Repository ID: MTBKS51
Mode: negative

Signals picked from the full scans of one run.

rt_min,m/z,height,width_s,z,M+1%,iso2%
3.98,205.049,5.5e2,4,-,-,-
3.98,386.117,5.0e2,3,1,21,-
3.98,609.146,4.9e2,3,1,36,-
3.98,223.061,4.8e2,4,1,14,-
3.98,247.063,1.9e2,4,-,-,-
3.98,190.028,1.0e2,3,1,23,-
3.98,206.055,8.0e1,3,-,-,-
3.98,164.048,7.8e1,3,-,-,-
3.98,826.159,6.1e1,4,-,-,-
3.98,474.001,5.8e1,2,-,-,-
3.98,427.093,4.1e1,3,-,-,-
3.99,484.035,2.0e2,3,1,42,-
3.99,325.096,6.5e1,2,-,-,-
4.00,357.137,4.3e1,4,-,-,-
4.02,484.098,1.2e2,3,-,-,-
4.03,431.192,4.4e2,2,1,22,-
4.03,385.187,3.3e2,2,-,-,-
4.03,153.093,5.0e1,3,-,-,-
4.03,193.052,1.2e2,4,-,-,-
4.04,369.083,3.8e2,3,-,-,-
4.04,370.092,7.2e1,3,-,-,-
4.04,390.134,4.4e1,4,-,-,-
4.09,474.113,4.9e1,3,-,-,-
4.11,755.205,7.1e1,4,1,42,-
4.16,648.165,5.3e1,3,1,34,-
4.16,1341.348,4.6e1,3,1,62,-
4.17,460.130,1.4e2,4,-,-,-
4.17,352.108,9.7e1,3,-,-,-
4.18,369.084,1.6e2,5,-,-,-
4.18,460.134,1.3e2,5,-,-,-
4.19,137.010,5.7e1,35,-,-,-
4.20,513.212,1.1e2,4,1,29,-
4.20,209.047,7.0e1,3,-,-,-
4.21,551.173,4.8e1,8,-,-,-
4.25,662.203,4.3e1,3,-,-,-
4.26,593.142,4.5e3,3,-,-,-
4.26,594.154,1.5e3,3,1,27,6
4.26,692.070,1.6e2,3,-,-,-
4.26,693.077,1.3e2,5,-,-,-
4.26,1187.316,1.3e2,3,1,68,-
4.26,646.066,1.1e2,3,-,-,-
4.26,647.070,7.4e1,4,1,39,-
4.26,389.128,7.1e1,4,1,26,-
4.27,160.040,9.1e1,3,-,-,-
4.27,402.091,8.4e1,3,-,-,-
4.27,467.011,7.6e1,2,-,-,-
4.27,968.197,5.4e1,3,-,-,-
4.27,695.078,4.2e1,3,-,-,-
4.28,322.092,6.0e2,3,-,-,-
4.28,323.100,1.2e2,4,-,-,-
4.29,235.117,1.3e2,3,-,-,-
4.29,915.272,1.3e2,4,1,67,-
4.29,420.034,1.1e2,3,-,-,-
4.29,161.048,4.8e1,3,-,-,-
4.30,101.024,4.3e1,4,-,-,-
4.34,623.158,1.5e2,3,1,37,-
4.36,739.207,4.7e1,2,-,-,-
4.37,753.228,1.1e2,3,-,-,-
4.40,475.169,9.4e1,3,-,-,-
4.40,480.103,5.2e1,3,-,-,-
4.41,402.094,6.1e1,3,-,-,-
4.44,521.206,7.6e1,2,-,-,-
4.44,419.138,5.0e1,4,-,-,-
4.47,617.260,4.3e1,4,-,-,-
4.47,813.320,1.3e2,3,1,41,-
4.48,797.327,1.2e2,4,1,49,-
4.52,480.059,2.0e3,3,1,22,15
4.52,955.138,1.0e2,3,1,45,26
4.52,557.021,5.4e1,3,-,-,-
4.52,477.047,3.9e3,2,-,-,-
4.52,446.042,1.2e3,3,-,-,-
4.52,478.063,1.1e3,3,-,-,-
4.52,447.051,8.2e2,3,-,-,-
4.52,479.061,8.1e2,3,-,-,-
4.52,509.055,1.7e2,4,-,-,-
4.52,575.980,1.5e2,4,1,34,-
4.52,449.061,1.5e2,3,-,-,-
4.52,543.061,8.0e1,5,1,27,33
4.52,445.040,4.1e1,2,-,-,-
4.53,464.074,1.5e2,4,-,-,-
4.53,525.053,4.6e1,4,-,-,-
4.57,431.191,5.6e2,4,1,23,-
4.57,530.111,2.0e2,4,-,-,-
4.57,485.113,6.5e1,3,-,-,-
4.57,510.055,5.9e1,3,-,-,-
4.57,824.293,5.1e1,2,-,-,-
4.59,753.223,5.0e1,5,-,-,-
4.61,577.142,5.4e3,3,-,-,-
4.61,578.158,1.9e3,4,1,25,5
4.61,676.076,3.2e2,4,-,-,-
4.61,677.082,2.8e2,4,1,29,24
4.61,1155.321,2.0e2,3,1,53,-
4.61,675.123,8.8e1,3,-,-,-
4.61,645.142,5.4e1,3,-,-,-
4.62,431.098,5.1e1,3,-,-,-
4.62,1157.344,4.7e1,2,-,-,-
4.62,603.609,4.4e1,3,2,60,-
4.63,640.156,5.7e1,3,-,-,-
4.63,630.074,5.0e1,4,1,39,-
4.66,565.193,1.5e2,3,-,-,-
4.69,521.205,2.4e2,3,1,27,-
4.69,329.140,1.9e2,3,-,-,-
4.69,359.153,8.8e1,3,-,-,-
4.69,607.174,4.8e1,4,-,-,-
4.70,620.122,7.1e1,3,-,-,-
4.71,781.295,9.2e1,3,-,-,-
4.73,771.227,1.1e2,4,-,-,-
4.74,771.237,9.6e1,4,-,-,-
4.74,454.020,5.8e1,3,-,-,-
4.78,717.278,5.6e1,8,1,43,-
4.79,353.106,5.4e1,4,-,-,-
4.79,533.157,1.5e2,5,-,-,-
4.80,463.146,5.2e2,4,1,19,-
4.80,562.064,3.7e2,4,1,27,-
4.80,542.001,1.0e2,4,-,-,-
4.80,517.067,9.8e1,3,1,32,29
4.80,889.204,6.3e1,3,1,36,-
4.80,179.057,5.9e1,4,-,-,-
4.81,389.128,1.5e2,4,1,23,-
4.81,544.010,6.5e1,4,-,-,-
4.81,341.106,6.0e1,3,-,-,-
4.88,510.189,9.8e1,5,-,-,-
4.88,193.052,4.8e1,5,-,-,-
4.89,510.195,8.0e1,3,-,-,-
4.90,483.997,2.3e2,5,1,25,-
4.90,165.053,1.2e2,4,-,-,-
4.90,309.101,9.6e1,4,-,-,-
4.90,728.062,9.2e1,4,-,-,-
4.90,732.059,1.9e3,4,1,64,20
4.90,339.072,9.6e2,4,1,18,-
4.90,164.042,8.0e2,3,-,-,-
4.90,224.064,7.0e2,4,-,-,-
4.90,703.110,5.2e2,4,1,33,9
4.90,438.997,4.1e2,4,1,26,12
4.90,208.036,3.9e2,4,-,-,-
4.90,179.070,3.7e2,4,-,-,-
4.90,730.055,3.4e2,8,-,-,-
4.90,115.003,2.8e2,4,-,-,-
4.90,701.127,2.6e2,4,-,-,-
4.90,222.054,1.7e2,4,-,-,-
4.90,223.417,1.6e2,3,-,-,-
4.90,149.023,1.6e2,3,-,-,-
4.90,517.135,1.4e2,5,1,36,13
4.90,1073.151,1.2e2,5,-,-,-
4.90,561.119,1.0e2,4,-,-,-
4.90,163.042,8.5e1,5,-,-,-
4.90,649.182,8.3e1,4,-,-,-
4.90,711.145,7.6e1,4,-,-,-
4.90,209.045,7.4e1,4,-,-,-
4.90,338.071,7.1e1,4,-,-,-
4.90,223.513,7.0e1,2,-,-,-
4.90,147.045,6.5e1,4,-,-,-
4.90,178.066,6.1e1,4,-,-,-
4.90,695.148,5.6e1,8,1,47,-
4.91,677.132,2.2e3,5,1,37,22
4.91,133.014,6.5e2,4,1,6,-
4.91,427.102,4.1e2,9,-,-,-
4.91,731.056,3.0e2,6,-,-,-
4.91,225.064,1.6e2,4,-,-,-
4.91,401.125,1.5e2,5,1,25,-
4.91,717.091,9.6e1,4,-,-,-
4.91,445.116,8.4e1,7,1,39,-
4.91,1070.118,6.6e1,4,-,-,-
4.91,748.058,5.2e1,5,-,-,-
4.91,166.061,4.6e1,4,-,-,-
4.92,427.099,4.1e2,5,-,-,-
4.92,517.141,1.6e2,5,1,32,11
4.92,428.111,1.1e2,4,-,-,-
4.92,456.001,1.0e2,5,-,-,-
4.92,561.130,9.4e1,9,-,-,-
4.92,1071.146,6.4e1,3,-,-,-
4.92,768.042,5.1e1,7,-,-,-
4.92,357.132,4.7e1,4,-,-,-
4.93,483.993,2.4e2,7,1,29,-
4.96,137.010,5.1e1,56,-,-,-
4.98,526.005,5.2e1,4,-,-,-
4.99,164.046,5.4e2,5,-,-,-
4.99,734.076,1.5e2,2,-,-,-
4.99,421.997,7.5e1,8,-,-,-
4.99,428.112,6.7e1,4,-,-,-
4.99,702.122,4.8e1,4,-,-,-
4.99,420.990,4.7e1,5,-,-,-
5.07,357.136,1.5e2,4,-,-,-
5.07,519.186,7.9e1,3,1,44,-
5.08,389.127,4.3e1,6,-,-,-
5.09,389.122,4.3e1,7,-,-,-
5.11,207.031,6.3e1,5,-,-,-
5.14,469.213,1.2e2,5,-,-,-
5.23,775.247,7.8e1,6,-,-,-
5.28,500.161,8.4e1,4,-,-,-
5.29,462.089,1.3e3,4,-,-,-
5.29,478.086,7.1e2,5,1,21,17
5.29,463.098,3.1e2,4,-,-,-
5.29,464.090,2.7e2,4,1,22,-
5.29,789.223,9.1e1,6,1,55,-
5.32,419.139,6.7e1,5,-,-,-
5.35,821.327,7.1e1,6,-,-,-
5.37,838.324,4.4e1,4,-,-,-
5.41,500.157,9.5e1,4,-,-,-
5.43,419.094,6.4e1,5,-,-,-
5.44,591.169,1.0e3,5,1,32,9
5.45,691.101,5.0e1,4,1,39,-
5.45,691.088,4.7e1,3,1,41,-
5.56,116.930,5.3e1,8,-,-,-
5.67,225.115,6.7e1,4,-,-,-
5.74,736.101,9.0e1,6,1,39,-
5.75,591.168,1.1e3,6,1,32,10
5.75,367.108,5.5e1,5,-,-,-
5.75,691.090,4.6e1,5,-,-,-
5.77,367.102,5.2e1,5,-,-,-
5.78,807.307,8.6e1,6,-,-,-
5.99,547.036,7.5e1,7,-,-,-
5.99,546.072,6.5e1,7,-,-,-
6.00,476.078,4.7e3,5,-,-,-
6.00,477.098,2.2e3,5,-,-,-
6.00,478.100,2.2e3,6,-,-,-
6.00,575.027,3.4e2,6,-,-,-
6.00,479.114,3.3e2,7,-,-,-
6.00,953.224,1.6e2,4,1,47,-
6.00,480.103,1.5e2,6,-,-,-
6.00,577.020,6.7e1,5,-,-,-
6.00,529.021,6.4e1,4,-,-,-
6.00,975.204,5.6e1,4,-,-,-
6.00,495.106,5.6e1,9,-,-,-
6.00,492.099,1.4e3,8,1,22,-
6.00,476.624,4.2e1,4,-,-,-
6.01,1006.139,1.2e2,4,1,47,43
6.01,998.279,4.8e1,6,-,-,-
6.04,353.104,5.1e1,7,-,-,-
6.05,494.104,2.9e2,8,-,-,-
6.05,591.023,5.7e1,4,-,-,-
6.05,495.100,5.5e1,8,-,-,-
6.06,591.171,1.5e2,21,1,34,-
6.19,789.257,1.2e2,8,-,-,-
6.20,551.176,1.5e2,8,-,-,-
6.22,790.271,5.0e1,7,-,-,-
6.22,137.010,4.5e1,44,-,-,-
6.27,492.105,5.2e1,7,-,-,-
6.30,519.310,5.4e1,9,-,-,-
6.48,623.196,1.9e2,5,1,34,9
6.50,624.207,6.9e1,5,1,26,-
6.51,789.263,4.6e1,10,-,-,-
6.55,623.197,1.5e2,4,-,-,-
6.67,506.118,8.1e1,7,-,-,-
6.71,623.201,4.2e1,10,-,-,-
6.77,506.123,4.9e1,4,-,-,-
6.81,444.138,6.6e1,8,-,-,-
7.21,116.929,7.7e1,4,-,-,-
7.69,137.009,4.2e1,52,-,-,-
8.68,115.920,4.6e1,25,-,-,-
8.96,530.088,1.7e2,12,1,33,-
9.07,236.108,5.9e1,5,-,-,-
9.10,236.105,5.4e1,8,-,-,-
9.20,115.921,4.7e1,26,-,-,-
9.36,530.092,7.0e1,5,-,-,-
9.38,115.919,4.5e1,8,-,-,-
9.70,125.876,4.5e1,28,-,-,-
10.00,115.922,5.0e1,15,-,-,-
10.05,115.921,5.6e1,5,-,-,-
11.41,265.151,5.2e1,8,-,-,-
11.56,265.148,5.4e1,19,-,-,-
11.75,265.154,4.3e1,4,-,-,-
12.46,311.170,4.1e1,7,-,-,-
12.61,311.174,4.2e1,8,-,-,-
12.71,311.166,4.1e1,5,-,-,-
12.90,100.933,4.7e1,10,-,-,-
12.91,485.288,5.7e1,3,-,-,-
12.97,100.934,4.8e1,23,-,-,-
13.07,485.283,6.9e1,38,-,-,-
13.24,485.281,5.7e1,7,-,-,-
13.35,485.288,6.1e1,3,-,-,-
13.41,485.281,6.5e1,5,-,-,-
13.50,485.289,6.2e1,8,-,-,-
13.50,117.928,4.1e1,34,-,-,-
13.56,485.279,4.8e1,4,-,-,-
13.68,485.281,4.9e1,9,-,-,-
13.86,134.895,4.6e1,17,-,-,-
14.38,117.927,4.3e1,26,-,-,-
14.59,325.188,5.0e1,9,-,-,-
14.76,199.854,4.2e1,9,-,-,-
14.88,405.266,6.1e1,6,-,-,-
14.93,325.184,4.5e1,23,-,-,-
15.03,125.927,4.1e1,8,-,-,-
15.03,815.500,4.0e1,14,-,-,-
15.04,199.850,6.0e1,16,-,-,-
15.13,815.496,4.5e1,19,-,-,-
15.13,795.524,4.2e1,8,-,-,-
15.14,136.894,4.2e1,11,-,-,-
15.16,125.929,4.3e1,18,-,-,-
15.17,136.892,5.2e1,11,-,-,-
15.18,795.532,5.3e1,11,-,-,-
15.19,216.855,4.3e1,13,-,-,-
15.22,395.258,6.6e1,5,-,-,-
15.28,134.895,9.0e1,72,-,-,-
15.30,325.187,4.0e1,13,-,-,-
15.33,116.924,3.8e2,102,-,-,-
15.38,457.322,4.2e1,7,-,-,-
15.40,815.498,4.2e1,7,-,-,-
15.41,216.853,5.2e1,5,-,-,-
15.42,144.923,5.4e1,43,-,-,-
15.45,114.933,4.7e1,6,-,-,-
15.45,796.523,4.6e1,5,-,-,-
15.47,117.927,9.0e1,65,-,-,-
15.49,125.928,5.1e1,16,-,-,-
15.50,795.519,7.2e1,7,-,-,-
15.51,216.856,4.4e1,6,-,-,-
15.54,815.484,4.3e1,8,-,-,-
15.55,200.856,1.1e2,30,-,-,-
15.55,821.548,6.9e1,6,-,-,-
15.62,216.856,6.0e1,10,-,-,-
15.63,101.931,4.8e1,27,-,-,-
15.66,381.276,4.2e1,6,-,-,-
15.73,199.854,9.2e1,6,-,-,-
15.74,960.603,1.3e2,4,-,-,-
15.75,113.927,4.8e1,18,-,-,-
15.80,815.490,4.1e1,11,1,45,-
15.80,960.594,1.7e2,11,-,-,-
15.80,199.852,1.0e2,71,-,-,-
15.81,405.268,1.2e2,49,-,-,-
15.81,913.582,7.7e1,5,-,-,-
15.83,959.593,3.0e2,15,-,-,-
15.84,355.157,6.1e1,6,-,-,-
15.84,1031.515,4.9e1,10,-,-,-
15.85,913.587,6.5e1,7,-,-,-
15.85,961.597,6.3e1,14,-,-,-
15.89,961.611,4.3e1,7,-,-,-
15.93,216.853,4.8e1,21,-,-,-
15.97,467.318,1.7e2,7,1,31,-
15.98,405.269,1.1e2,20,1,26,-
15.98,125.927,4.1e1,22,-,-,-
15.99,136.892,4.6e1,18,-,-,-
16.04,200.857,1.2e2,28,-,-,-
16.08,101.928,4.0e1,4,-,-,-
16.12,959.592,4.2e1,9,-,-,-
16.13,655.509,4.1e1,3,-,-,-
16.21,405.267,1.2e2,52,-,-,-
16.21,685.499,4.8e1,3,-,-,-
16.24,101.933,4.4e1,37,-,-,-
16.25,760.566,4.2e1,5,-,-,-
16.26,714.545,5.6e1,7,-,-,-
16.28,685.507,4.5e1,3,-,-,-
16.30,683.504,2.5e2,13,1,58,-
16.35,685.515,4.7e1,4,-,-,-
16.35,200.857,1.2e2,27,-,-,-
16.39,572.430,3.6e2,15,-,-,-
16.41,573.433,1.3e2,15,-,-,-
16.42,805.634,4.2e1,8,-,-,-
16.43,423.329,5.3e1,4,-,-,-
16.44,234.820,4.3e1,10,-,-,-
16.45,495.311,2.1e2,5,1,31,-
16.51,613.461,4.1e1,5,-,-,-
16.52,136.894,4.5e1,17,-,-,-
16.53,523.346,7.0e1,3,1,38,-
16.59,451.320,9.0e2,5,1,37,9
16.68,572.436,5.5e1,12,-,-,-
16.71,805.631,6.2e1,9,1,72,-
16.76,683.507,4.3e1,5,-,-,-
16.84,697.504,4.9e1,4,-,-,-
16.85,465.342,4.5e1,6,-,-,-
16.85,465.335,4.7e1,16,-,-,-
16.87,806.623,5.2e1,12,-,-,-
16.88,451.320,9.7e1,6,-,-,-
16.88,234.819,4.5e1,23,-,-,-
16.91,437.341,5.0e2,3,1,28,8
16.98,791.493,2.4e2,3,1,50,-
17.05,495.342,9.2e1,6,1,38,-
17.05,117.925,6.5e1,83,-,-,-
17.06,465.333,1.6e3,3,1,35,8
17.07,200.858,1.2e2,30,-,-,-
17.07,199.852,1.0e2,32,-,-,-
17.07,234.821,7.2e1,18,-,-,-
17.07,218.827,6.2e1,15,-,-,-
17.07,201.857,4.3e1,7,-,-,-
17.07,697.523,6.3e1,4,-,-,-
17.07,452.415,4.0e1,4,-,-,-
17.08,479.316,2.5e2,3,1,34,-
17.10,805.624,8.1e1,7,-,-,-
17.12,100.931,2.5e2,152,-,-,-
17.12,113.926,5.5e1,107,-,-,-
17.14,479.324,6.3e1,3,-,-,-
17.15,481.331,3.9e2,6,1,34,-
17.15,451.328,1.2e2,3,-,-,-
17.16,405.269,1.3e2,11,-,-,-
17.19,451.353,6.6e2,3,-,-,-
17.20,797.553,6.7e1,3,-,-,-
17.21,101.933,5.2e1,21,-,-,-
17.21,437.344,4.3e1,5,-,-,-
17.24,144.924,7.0e1,48,-,-,-
17.26,669.523,2.8e2,6,1,44,14
17.26,479.352,1.6e2,3,-,-,-
17.26,200.857,1.2e2,29,-,-,-
17.27,136.892,1.2e2,34,-,-,-
17.27,199.849,8.1e1,7,-,-,-
17.30,112.985,1.3e2,97,-,-,-
17.34,234.822,5.9e1,13,-,-,-
17.34,218.828,4.9e1,5,-,-,-
17.35,670.513,4.4e1,2,-,-,-
17.35,683.494,4.4e1,5,-,-,-
17.36,699.503,6.0e1,11,-,-,-
17.37,798.551,5.6e1,6,1,28,-
